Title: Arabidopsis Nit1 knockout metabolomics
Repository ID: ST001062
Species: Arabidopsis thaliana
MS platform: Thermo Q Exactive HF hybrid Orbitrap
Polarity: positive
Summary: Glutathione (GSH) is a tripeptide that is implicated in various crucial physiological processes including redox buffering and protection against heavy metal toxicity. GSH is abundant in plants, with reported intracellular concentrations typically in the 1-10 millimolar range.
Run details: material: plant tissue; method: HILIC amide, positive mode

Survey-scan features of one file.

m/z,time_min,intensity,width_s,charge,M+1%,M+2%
235.1113,6.63,2.5e6,3,1,12,-
714.2613,6.63,6.1e5,2,1,40,-
175.1191,6.64,6.9e5,5,-,-,-
148.0604,6.64,6.1e5,5,-,-,-
161.0632,6.65,2.3e6,2,1,8,-
153.0759,6.65,9.2e5,2,-,-,-
240.0717,6.65,9.0e5,2,-,-,-
132.0843,6.65,8.0e5,2,-,-,-
130.0864,6.65,7.8e5,3,-,-,-
84.0809,6.65,5.8e5,2,-,-,-
552.2082,6.66,2.5e6,5,1,31,-
145.1085,6.66,2.1e6,3,1,6,-
176.0742,6.66,1.4e6,2,-,-,-
132.0769,6.66,6.7e5,2,-,-,-
214.1020,6.66,6.6e5,19,-,-,-
340.0790,6.66,5.6e5,4,-,-,-
74.0965,6.66,3.8e6,5,1,5,-
265.1121,6.66,2.2e6,3,1,15,-
332.1343,6.66,1.7e6,2,1,13,-
303.1455,6.66,1.6e6,2,1,21,-
129.1387,6.66,1.3e6,2,-,-,-
379.0430,6.66,1.1e6,3,1,19,-
87.0918,6.66,9.9e5,20,-,-,-
363.0692,6.66,6.1e5,2,-,-,-
128.0707,6.66,6.0e5,10,-,-,-
482.2601,6.67,1.3e6,3,1,25,-
340.0890,6.67,5.8e5,2,-,-,-
254.1172,6.68,4.6e6,2,1,8,4
268.1328,6.68,1.7e6,2,1,8,-
475.1582,6.68,1.3e6,2,1,21,-
459.1841,6.68,8.9e5,2,-,-,-
118.0864,6.69,3.1e6,36,-,-,-
248.0356,6.69,2.4e6,2,1,6,8
233.1862,6.69,8.4e5,4,-,-,-
310.0780,6.69,8.0e5,4,-,-,-
232.0617,6.69,6.2e5,2,-,-,-
118.0654,6.70,1.6e6,2,-,-,-
113.1074,6.70,1.1e6,14,-,-,-
259.1477,6.70,6.2e5,7,-,-,-
88.0758,6.70,5.4e6,10,1,6,-
146.0635,6.70,5.3e6,12,-,-,-
74.0965,6.70,4.5e6,4,-,-,-
95.0604,6.70,1.7e6,1,1,7,-
84.0445,6.70,1.2e6,2,-,-,-
125.0711,6.71,5.3e6,3,1,7,-
102.1278,6.71,1.2e6,4,-,-,-
144.0788,6.71,8.7e5,2,-,-,-
72.0809,6.71,7.9e5,13,-,-,-
112.8958,6.72,1.3e6,2,-,-,-
114.0915,6.72,7.3e5,4,-,-,-
139.9149,6.72,7.2e5,2,-,-,-
158.0272,6.73,4.2e6,11,-,-,-
181.0375,6.73,1.9e6,2,-,-,-
112.1122,6.73,1.1e6,8,1,5,-
204.2206,6.73,7.9e5,7,-,-,-
214.0802,6.73,6.2e5,10,-,-,-
114.0915,6.74,2.8e6,2,1,6,-
129.1387,6.74,2.6e6,9,1,8,-
145.0795,6.74,2.5e6,20,-,-,-
124.9227,6.74,1.3e6,1,-,-,-
205.0973,6.75,5.0e6,2,1,9,-
88.0758,6.75,4.5e6,6,-,-,-
188.0708,6.75,1.7e6,2,1,13,-
169.0739,6.75,8.3e5,3,-,-,-
281.0091,6.75,6.6e5,2,-,-,-
243.0533,6.75,6.4e5,2,-,-,-
118.0652,6.76,1.6e6,14,-,-,-
325.9596,6.76,1.0e6,2,-,-,-
409.9212,6.76,8.3e5,2,-,-,-
103.0544,6.76,7.8e5,3,-,-,-
380.2184,6.77,1.2e6,3,1,20,-
130.0500,6.80,1.8e6,5,-,-,-
210.1967,6.80,6.1e5,2,-,-,-
337.0721,6.81,2.7e6,3,1,14,10
123.9279,6.83,1.3e6,4,-,-,-
214.1021,6.83,6.8e5,7,-,-,-
163.0901,6.83,6.2e5,3,-,-,-
122.9189,6.85,9.6e5,7,-,-,-
240.0821,6.85,6.6e5,12,-,-,-
544.7301,6.86,3.3e6,6,1,8,-
160.1082,6.86,2.3e6,3,-,-,-
201.0890,6.86,9.9e5,11,1,6,5
378.8048,6.86,6.2e5,4,-,-,-
626.6933,6.88,2.3e6,5,1,8,51
710.6550,6.88,1.4e6,6,1,17,66
79.9898,6.88,1.3e6,9,-,-,-
794.6160,6.88,9.5e5,6,1,36,72
462.7664,6.88,8.4e5,6,-,-,-
878.5775,6.88,6.1e5,5,1,45,99
132.1020,6.88,4.3e6,4,1,7,-
234.1257,6.88,1.5e6,11,1,14,-
208.0139,6.88,1.3e6,3,-,-,-
182.0580,6.88,1.2e6,3,1,6,-
210.8824,6.88,1.1e6,6,-,-,-
72.7102,6.88,8.3e5,6,-,-,-
86.0965,6.88,7.8e5,5,-,-,-
294.8434,6.89,2.5e6,5,-,-,-
556.0151,6.89,2.2e6,3,1,21,25
144.1020,6.89,1.0e6,5,1,6,-
242.0614,6.89,9.2e5,3,-,-,-
126.9209,6.89,9.1e5,7,-,-,-
238.0933,6.89,7.7e5,3,-,-,-
546.7284,6.89,7.4e5,6,-,-,-
236.1413,6.89,5.7e5,8,-,-,-
72.7115,6.89,5.6e5,5,-,-,-
518.0591,6.90,1.0e6,3,1,18,24
400.1462,6.90,9.0e5,4,1,20,-
438.1022,6.90,5.8e5,3,-,-,-
184.0195,6.91,1.1e6,13,-,-,-
307.0793,6.92,3.0e6,3,1,11,7
131.1292,6.93,1.1e6,2,-,-,-
129.1387,6.94,1.2e6,3,-,-,-
74.0965,6.95,4.4e6,2,1,4,-
113.1074,6.95,1.3e6,15,1,8,-
396.0552,6.96,1.1e6,2,1,14,16
202.0301,6.96,5.9e5,2,-,-,-
146.0635,6.97,5.3e6,5,-,-,-
268.0675,6.97,1.9e6,2,1,10,10
98.0966,6.97,7.2e5,3,1,8,-
102.1279,6.98,9.8e5,9,-,-,-
87.0918,6.98,8.1e5,12,-,-,-
88.0758,6.98,5.1e6,7,-,-,-
164.0741,7.00,8.2e5,3,-,-,-
150.0949,7.01,3.4e6,2,1,7,4
130.0863,7.01,2.5e6,3,1,6,-
188.0508,7.01,1.1e6,2,-,-,-
147.0475,7.01,1.0e6,3,-,-,-
130.0500,7.02,1.6e6,8,-,-,-
92.0370,7.02,7.1e5,4,-,-,-
106.0500,7.02,6.4e5,8,-,-,-
126.1368,7.02,1.9e6,3,-,-,-
291.2344,7.02,1.9e6,2,-,-,-
282.1779,7.02,1.4e6,2,-,-,-
128.1402,7.02,9.6e5,3,-,-,-
474.1610,7.02,9.1e5,3,1,25,-
74.0965,7.03,5.5e6,10,1,5,-
185.1961,7.03,5.8e5,2,-,-,-
88.0758,7.04,5.3e6,5,-,-,-
263.0530,7.05,1.6e6,2,-,-,-
131.1292,7.05,1.3e6,7,-,-,-
84.0445,7.05,1.1e6,7,-,-,-
86.0965,7.07,4.7e6,3,1,5,-
158.0272,7.07,4.5e6,6,1,6,-
208.0139,7.07,1.0e6,3,-,-,-
214.1020,7.07,6.0e5,37,-,-,-
122.9246,7.09,1.2e6,2,-,-,-
146.0635,7.10,5.5e6,3,-,-,-
72.0809,7.10,7.0e5,14,1,3,-
115.1231,7.10,6.7e5,13,-,-,-
145.0795,7.11,2.4e6,25,-,-,-
235.0571,7.11,1.4e6,5,1,9,10
260.0534,7.12,1.8e6,13,-,-,-
332.1343,7.12,1.2e6,4,1,15,-
102.1279,7.12,8.6e5,2,-,-,-
116.0707,7.12,7.7e5,30,-,-,-
100.1122,7.12,7.2e5,10,1,8,-
412.1827,7.12,2.0e6,2,1,20,8
139.9148,7.12,9.9e5,20,-,-,-
492.1396,7.12,7.7e5,2,1,21,12
229.1550,7.13,2.9e6,5,1,11,-
354.1185,7.13,5.7e5,4,1,19,-
131.1292,7.14,2.3e6,12,1,6,-
74.0601,7.14,8.8e5,11,-,-,-
115.1231,7.14,6.5e5,5,-,-,-
188.1106,7.14,6.3e5,40,-,-,-
129.1215,7.15,5.3e6,3,1,6,-
186.1603,7.15,2.7e6,3,1,11,-
335.0742,7.15,1.4e6,3,1,10,6
118.0655,7.15,1.4e6,2,-,-,-
342.1412,7.17,1.3e6,3,1,12,-
102.1279,7.18,8.5e5,4,-,-,-
263.0530,7.18,3.2e6,3,1,9,7
146.0604,7.19,2.6e6,2,1,10,-
325.1397,7.19,1.9e6,2,1,17,-
576.2292,7.21,7.1e5,2,1,25,-
386.1306,7.22,1.3e6,3,1,14,8
224.0776,7.22,1.1e6,3,-,-,-
118.0652,7.24,1.3e6,3,-,-,-
282.1200,7.25,3.9e6,2,1,12,-
321.0949,7.25,2.6e6,3,1,11,-
338.1093,7.25,1.1e6,3,1,13,-
102.1278,7.25,8.0e5,5,-,-,-
115.1231,7.25,5.5e5,3,-,-,-
74.0965,7.27,4.4e6,5,-,-,-
118.0652,7.27,1.4e6,2,-,-,-
176.0110,7.28,1.4e6,2,1,8,5
101.0420,7.28,1.3e6,1,1,14,10
72.0809,7.29,5.0e6,3,1,4,-
115.1231,7.29,6.7e5,7,-,-,-
102.0551,7.29,6.7e5,31,1,5,66
174.0351,7.29,2.7e6,3,1,5,6
133.0319,7.29,1.7e6,2,-,-,-
70.0653,7.29,1.7e6,3,1,2,-
123.0554,7.29,1.3e6,2,-,-,-
118.0686,7.29,1.1e6,2,-,-,-
137.0787,7.29,8.0e5,2,-,-,-
74.0601,7.29,7.7e5,4,-,-,-
271.1511,7.29,6.9e5,2,-,-,-
439.2190,7.29,6.6e5,2,1,16,-
120.0560,7.29,6.6e5,2,-,-,-
